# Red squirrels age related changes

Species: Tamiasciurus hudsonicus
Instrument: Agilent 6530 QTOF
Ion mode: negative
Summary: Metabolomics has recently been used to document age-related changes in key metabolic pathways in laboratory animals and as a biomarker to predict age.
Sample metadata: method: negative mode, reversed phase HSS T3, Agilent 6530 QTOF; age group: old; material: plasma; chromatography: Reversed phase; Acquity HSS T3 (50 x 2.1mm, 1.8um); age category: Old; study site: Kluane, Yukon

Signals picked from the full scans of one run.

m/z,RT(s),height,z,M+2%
319.907,728,2.0e3,-,-
315.912,729,7.5e3,1,86
285.029,729,3.0e3,-,-
377.921,729,2.7e3,1,25
436.015,729,2.3e3,1,71
282.941,729,2.0e3,1,-
325.941,729,2.0e3,-,-
213.029,729,8.9e3,1,38
311.150,729,5.5e3,1,-
375.925,729,3.4e3,-,-
539.223,729,2.5e3,1,-
523.218,730,9.8e3,1,-
291.046,730,2.7e3,-,-
415.179,730,1.7e3,-,-
175.023,732,2.4e3,-,-
306.138,733,3.4e3,1,-
477.177,733,2.1e3,1,-
262.070,733,1.8e3,-,-
341.124,733,4.5e3,-,-
225.074,734,3.6e3,-,-
215.041,734,2.4e3,-,-
134.867,734,1.6e3,-,-
185.117,734,1.8e3,-,-
215.870,735,1.8e3,-,-
427.163,735,1.8e3,-,-
595.237,736,1.0e4,1,10
427.168,736,1.8e3,1,-
585.209,737,3.5e3,1,51
663.225,737,1.7e3,1,-
345.157,738,2.1e3,1,-
199.097,739,3.4e3,1,-
967.004,742,1.9e3,1,-
577.226,743,4.1e3,1,28
545.259,744,2.3e3,1,-
513.242,745,4.7e3,1,14
336.149,746,1.0e4,1,8
585.207,747,1.9e3,1,-
342.131,747,1.7e3,-,-
529.264,747,1.1e4,1,7
685.272,747,3.0e3,1,-
595.236,748,3.8e3,1,30
373.186,748,3.6e3,1,-
445.193,748,2.8e3,-,-
223.059,748,2.6e3,-,-
197.118,748,2.2e3,1,-
541.233,748,2.2e3,1,-
419.139,749,5.5e3,1,-
499.255,750,2.7e3,1,-
232.059,750,2.3e3,2,-
134.866,750,1.9e3,-,-
306.139,750,1.7e3,-,-
417.196,752,8.4e3,1,-
249.115,752,1.8e3,-,-
207.101,753,2.5e3,-,-
207.100,753,2.3e3,-,-
457.244,755,1.9e3,-,-
403.115,756,7.9e3,1,-
427.161,756,6.3e3,1,-
713.300,757,1.1e4,1,14
162.838,757,1.0e4,-,-
481.130,757,3.7e3,1,-
445.080,757,3.0e3,1,-
869.381,757,2.7e3,1,-
471.098,757,1.9e3,-,-
195.811,757,1.7e3,-,-
160.842,757,1.1e4,-,-
470.021,757,4.1e3,1,71
164.836,757,3.8e3,-,-
475.114,757,2.5e3,1,-
855.401,757,2.4e3,1,-
687.288,757,1.7e3,1,-
255.822,758,5.3e3,-,-
257.819,758,4.9e3,-,-
510.242,758,4.8e3,-,-
405.114,758,3.1e3,-,-
259.816,758,1.9e3,-,-
545.203,758,1.8e3,-,-
689.302,759,2.2e3,1,-
197.808,759,1.7e3,-,-
513.268,760,1.2e4,1,7
762.246,760,1.1e4,2,-
514.271,760,3.0e3,1,-
201.113,760,4.1e3,1,-
773.237,760,2.5e3,1,-
541.265,761,9.2e3,1,-
669.350,761,2.6e3,1,17
773.739,762,1.9e3,-,-
579.242,762,4.7e3,1,22
569.215,762,1.6e3,1,55
543.247,763,2.2e3,1,-
535.219,763,2.6e3,1,-
207.051,764,2.4e3,-,-
130.949,765,1.8e3,-,-
373.151,766,4.3e3,1,-
595.236,766,2.7e3,1,22
461.184,766,2.4e3,1,-
575.213,766,3.9e3,1,-
545.260,767,3.8e3,1,-
443.106,769,2.3e3,1,-
473.275,769,3.1e3,1,-
836.964,770,2.0e3,2,-
539.247,771,2.0e3,-,-
439.144,771,1.9e3,-,-
687.284,771,1.8e3,-,-
691.318,772,4.3e3,1,-
579.242,772,3.6e3,1,-
569.212,772,1.8e3,-,-
285.134,774,2.4e3,-,-
359.171,775,1.1e4,-,-
521.204,775,2.9e3,1,-
401.163,775,2.1e3,-,-
577.226,775,5.2e3,1,-
567.197,775,2.0e3,1,-
385.170,776,4.1e3,1,-
157.087,776,3.0e3,-,-
703.282,778,9.2e3,1,10
201.114,778,7.1e3,-,-
200.129,778,4.9e3,-,-
211.097,779,1.8e3,-,-
173.118,779,4.0e3,1,-
134.866,780,1.9e3,-,-
387.183,781,3.2e3,1,-
221.946,781,1.8e3,-,-
514.272,782,2.8e3,-,-
441.163,783,1.9e3,-,-
423.202,784,5.6e3,1,-
413.174,784,5.2e3,1,-
190.928,784,1.7e3,-,-
265.851,785,1.8e3,-,-
282.096,786,2.1e3,-,-
579.243,786,9.4e3,1,14
569.213,786,3.5e3,1,42
647.229,786,1.9e3,1,-
575.213,787,5.3e3,1,-
565.183,788,2.0e3,1,45
134.869,788,1.7e3,-,-
409.133,789,6.4e3,1,11
175.023,789,2.8e3,-,-
493.242,789,2.3e3,1,-
445.207,789,5.3e3,1,11
201.113,790,7.6e3,1,-
527.250,790,6.0e3,1,-
453.174,790,3.9e3,1,-
443.156,790,1.7e3,-,-
347.185,791,2.6e3,1,-
441.159,791,2.4e3,-,-
605.221,792,2.5e3,1,24
275.096,792,2.2e3,1,-
415.179,793,5.9e3,-,-
268.118,796,2.1e3,-,-
227.090,796,6.5e3,1,-
217.061,796,3.7e3,-,-
703.281,797,4.2e3,1,-
268.115,797,1.9e3,-,-
523.219,797,8.6e3,1,-
519.188,798,2.3e3,1,-
521.204,799,4.0e3,1,-
525.242,799,2.9e3,-,-
213.113,800,7.5e3,1,-
197.022,800,1.8e3,-,-
497.269,800,1.8e3,-,-
685.273,800,2.3e3,1,-
263.095,800,2.1e3,-,-
509.239,803,1.1e4,1,-
513.270,803,7.2e3,1,12
527.250,805,6.1e3,1,-
427.167,805,1.7e3,-,-
499.290,805,4.7e3,1,11
531.280,805,2.4e3,1,-
343.142,806,2.2e3,-,-
687.286,806,1.7e3,1,-
291.145,807,2.3e3,-,-
134.867,808,1.9e3,-,-
263.094,809,1.6e3,-,-
180.973,809,2.2e3,-,-
221.946,809,1.6e3,-,-
505.208,810,4.6e3,1,-
203.129,810,4.7e3,-,-
223.097,810,2.0e3,-,-
529.265,811,3.5e3,-,-
271.154,812,2.1e3,1,-
530.276,812,2.1e3,-,-
593.228,812,2.1e3,1,-
545.201,813,4.7e3,1,-
411.238,813,4.8e3,1,-
178.977,814,2.5e3,-,-
313.120,815,2.5e3,1,-
422.182,815,2.3e3,1,-
443.175,816,7.5e3,1,-
381.158,816,2.5e3,1,19
215.869,816,2.0e3,-,-
507.224,818,8.9e3,1,-
521.205,818,1.7e3,-,-
341.124,818,4.2e3,1,-
321.147,818,1.8e3,-,-
581.257,819,6.1e3,1,12
401.167,819,2.7e3,-,-
169.087,819,2.1e3,-,-
327.140,819,1.9e3,-,-
571.228,820,2.8e3,1,-
233.067,820,1.8e3,-,-
427.162,821,2.2e3,-,-
263.060,822,5.3e3,1,-
579.242,823,3.3e3,1,-
253.105,824,3.3e3,-,-
523.220,825,6.8e3,1,-
272.149,825,1.7e3,-,-
349.201,825,4.0e3,1,-
327.143,826,1.7e3,-,-
385.170,827,1.7e3,1,-
525.242,827,1.0e4,1,-
455.190,828,1.7e3,1,-
539.220,829,5.0e3,1,-
419.228,830,7.5e3,1,6
375.181,830,4.3e3,-,-
420.231,830,1.8e3,1,-
447.222,831,1.9e3,-,-
561.231,832,3.4e3,1,25
303.145,832,1.8e3,-,-
212.129,832,2.8e3,-,-
377.197,833,3.8e3,1,-
365.195,833,3.4e3,-,-
179.055,833,1.8e3,-,-
377.194,833,4.4e3,1,-
134.865,833,1.6e3,-,-
190.929,834,2.0e3,-,-
453.174,834,1.8e3,-,-
288.620,835,1.7e3,-,-
199.134,835,2.6e3,-,-
527.251,836,5.6e3,1,-
265.851,836,1.8e3,-,-
529.265,837,9.8e3,1,8
443.175,837,8.1e3,1,-
384.113,837,2.0e3,-,-
577.224,838,1.9e3,-,-
571.232,840,3.1e3,1,42
649.248,840,1.6e3,1,-
581.258,840,8.3e3,1,13
263.064,840,2.4e3,1,-
381.228,841,3.9e3,1,-
175.022,841,2.1e3,-,-
525.265,841,8.4e3,1,-
424.198,841,4.4e3,1,13
331.191,842,3.6e3,1,-
486.067,842,2.9e3,1,71
475.195,842,2.3e3,1,-
521.204,842,7.9e3,1,-
493.156,842,5.2e3,1,-
522.044,842,2.2e3,1,86
712.286,843,3.6e3,1,11
379.212,843,3.3e3,1,-
344.649,843,1.9e3,-,-
350.204,843,1.8e3,-,-
229.144,844,1.9e3,-,-
777.252,844,1.7e3,-,-
343.642,845,2.5e3,-,-
385.185,845,4.8e3,1,-
855.453,845,2.6e3,1,18
551.204,846,5.2e3,1,35
361.153,846,1.7e3,-,-
629.219,846,1.7e3,1,-
343.140,847,9.6e3,-,-
197.808,847,2.1e3,-,-
673.319,848,5.5e3,1,15
519.295,848,2.7e3,1,-
431.228,848,4.4e3,1,10
275.985,848,1.7e3,-,-
337.162,849,7.3e3,1,-
282.959,849,2.9e3,1,59
164.836,849,2.6e3,-,-
293.064,849,2.6e3,-,-
405.157,849,1.9e3,1,-
329.953,849,1.7e3,-,-
313.976,849,1.7e3,-,-
317.929,849,6.6e3,1,94
287.043,849,3.2e3,1,-
379.937,849,2.8e3,-,-
356.135,849,2.5e3,-,-
853.416,849,1.7e3,1,-
349.202,850,6.4e3,-,-
215.044,850,5.5e3,1,36
377.940,850,3.3e3,-,-
253.076,850,2.6e3,-,-
327.958,850,2.2e3,-,-
539.247,851,1.7e3,-,-
441.174,851,4.4e3,1,-
545.205,852,2.4e3,1,-
559.215,852,1.8e3,1,-
527.250,855,7.3e3,1,-
320.153,855,2.3e3,-,-
259.119,855,2.0e3,-,-
264.123,856,2.3e3,1,-
215.868,856,1.7e3,-,-
499.291,856,2.4e3,-,-
427.159,857,6.5e3,1,-
417.134,857,2.2e3,-,-
719.348,857,1.8e3,1,28
669.341,858,2.0e3,1,-
507.224,859,1.1e4,-,-
479.228,859,2.6e3,1,-
225.112,860,9.5e3,1,-
246.152,860,5.8e3,1,-
215.128,860,2.1e3,-,-
228.160,860,2.0e3,-,-
213.113,860,1.7e3,-,-
773.255,861,1.9e3,1,17
690.535,861,2.2e3,-,-
175.023,861,1.7e3,-,-
411.135,861,1.7e3,-,-
671.293,862,1.9e3,1,-
539.250,862,3.0e3,1,27
219.847,862,2.3e3,-,-
779.269,863,2.4e3,1,-
685.272,864,7.9e3,1,-
351.217,864,1.8e3,1,-
387.191,865,2.8e3,-,-
521.232,865,3.6e3,1,-
529.266,866,9.1e3,1,14
134.865,867,1.8e3,-,-
441.178,867,5.2e3,-,-
173.118,868,5.3e3,1,-
491.229,869,6.2e3,1,-
537.268,869,5.8e3,1,-
525.249,869,5.7e3,-,-
669.285,869,3.7e3,1,-
201.113,869,2.0e3,-,-
214.087,869,3.0e3,-,-
363.202,870,2.4e3,-,-
521.208,870,3.4e3,1,-
179.105,870,1.7e3,-,-
387.201,871,4.0e3,1,-
263.061,871,3.0e3,-,-
673.308,872,4.5e3,1,-
675.319,873,2.2e3,1,-
523.221,874,1.1e4,1,-
377.197,875,8.6e3,1,8
639.338,875,3.0e3,1,19
347.184,875,2.8e3,1,-
164.926,875,1.7e3,-,-
545.207,875,1.7e3,1,-
349.201,876,1.8e3,1,-
491.229,877,5.9e3,1,-
549.232,877,4.1e3,1,15
207.051,878,2.2e3,-,-
229.144,878,2.7e3,1,-
539.249,879,3.9e3,1,-
429.198,879,2.2e3,-,-
134.864,879,1.6e3,-,-
413.165,881,9.2e3,1,-
415.190,881,2.1e3,1,-
479.229,882,2.4e3,1,-
215.128,882,1.8e3,-,-
329.160,885,4.2e3,1,-
445.190,885,8.1e3,-,-
446.194,887,2.2e3,-,-
387.202,888,4.9e3,1,-
675.324,888,2.7e3,1,-
507.224,888,1.0e4,1,-
289.071,888,3.1e3,1,-
508.226,888,3.0e3,-,-
529.251,888,2.3e3,-,-
549.232,888,2.2e3,-,-
579.242,890,5.2e3,1,-
547.219,891,3.5e3,1,-
559.216,892,2.2e3,1,28
523.226,894,3.7e3,1,-
545.219,894,2.4e3,-,-
134.864,894,2.1e3,-,-
175.023,896,3.0e3,-,-
227.129,896,2.3e3,1,-
199.097,897,1.8e3,-,-
429.200,898,4.7e3,-,-
467.191,898,1.8e3,1,-
171.102,899,4.9e3,1,-
549.244,899,2.9e3,1,39
205.090,899,2.3e3,-,-
253.144,900,1.9e3,-,-
571.220,900,1.7e3,1,-
579.243,901,8.1e3,1,-
569.215,902,3.3e3,-,-
181.122,902,2.5e3,-,-
433.242,902,2.7e3,-,-
163.112,902,2.3e3,-,-
225.112,903,4.3e3,-,-
415.182,903,3.5e3,-,-
345.156,903,8.7e3,1,-
429.195,903,6.0e3,1,-
524.226,903,3.8e3,-,-
529.262,903,2.3e3,1,-
567.242,903,2.1e3,-,-
197.118,904,5.3e3,1,-
215.128,905,7.7e3,1,-
653.354,905,3.9e3,1,14
317.161,905,2.6e3,1,-
481.244,905,1.9e3,1,-
417.185,906,4.5e3,1,-
505.208,906,2.0e3,1,-
226.144,907,7.0e3,-,-
571.229,907,2.9e3,1,-
581.258,908,7.9e3,1,16
